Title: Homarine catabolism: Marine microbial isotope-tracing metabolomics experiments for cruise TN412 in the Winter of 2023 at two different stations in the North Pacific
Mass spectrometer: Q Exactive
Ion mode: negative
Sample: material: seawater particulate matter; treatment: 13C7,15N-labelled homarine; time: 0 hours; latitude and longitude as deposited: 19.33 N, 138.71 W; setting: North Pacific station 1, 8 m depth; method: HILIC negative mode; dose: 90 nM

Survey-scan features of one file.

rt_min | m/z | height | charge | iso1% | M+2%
13.21 | 90.970 | 5.1e5 | - | - | -
13.24 | 61.987 | 5.5e6 | - | - | -
13.24 | 134.894 | 1.2e6 | - | - | -
13.24 | 80.916 | 9.5e5 | - | - | -
13.24 | 78.918 | 7.1e5 | - | - | -
13.24 | 96.969 | 6.3e5 | - | - | -
13.24 | 249.977 | 3.9e5 | - | - | -
13.24 | 146.965 | 2.9e5 | - | - | -
13.24 | 98.966 | 2.8e5 | - | - | -
13.24 | 96.959 | 2.6e5 | - | - | -
13.29 | 61.987 | 1.5e6 | - | - | -
13.33 | 106.040 | 8.5e5 | - | - | -
13.35 | 90.970 | 5.3e5 | - | - | -
13.40 | 117.018 | 5.4e5 | - | - | -
13.49 | 90.970 | 5.1e5 | - | - | -
13.52 | 61.987 | 1.4e6 | - | - | -
13.52 | 133.013 | 7.6e5 | 1 | 6 | -
13.55 | 158.008 | 2.5e5 | - | - | -
13.57 | 80.964 | 9.2e5 | - | - | -
13.58 | 116.928 | 5.1e5 | - | - | -
13.63 | 106.040 | 4.2e5 | - | - | -
13.63 | 103.998 | 3.7e5 | - | - | -
13.64 | 90.970 | 5.9e5 | - | - | -
13.69 | 248.973 | 2.1e7 | - | - | -
13.69 | 61.987 | 2.3e6 | - | - | -
13.69 | 134.894 | 8.9e5 | - | - | -
13.69 | 80.916 | 2.9e5 | - | - | -
13.83 | 61.987 | 1.5e6 | - | - | -
13.85 | 116.927 | 5.1e5 | - | - | -
13.94 | 175.024 | 4.7e5 | 1 | 8 | -
13.94 | 162.959 | 2.8e5 | - | - | -
14.02 | 90.970 | 5.6e5 | - | - | -
14.02 | 61.001 | 2.7e5 | - | - | -
14.05 | 133.013 | 1.1e6 | 1 | 7 | -
14.06 | 165.019 | 8.5e5 | 1 | 8 | -
14.06 | 80.964 | 3.5e5 | - | - | -
14.19 | 116.928 | 5.9e5 | - | - | -
14.27 | 90.970 | 5.2e5 | - | - | -
14.30 | 116.928 | 5.6e5 | - | - | -
14.38 | 61.987 | 1.3e6 | - | - | -
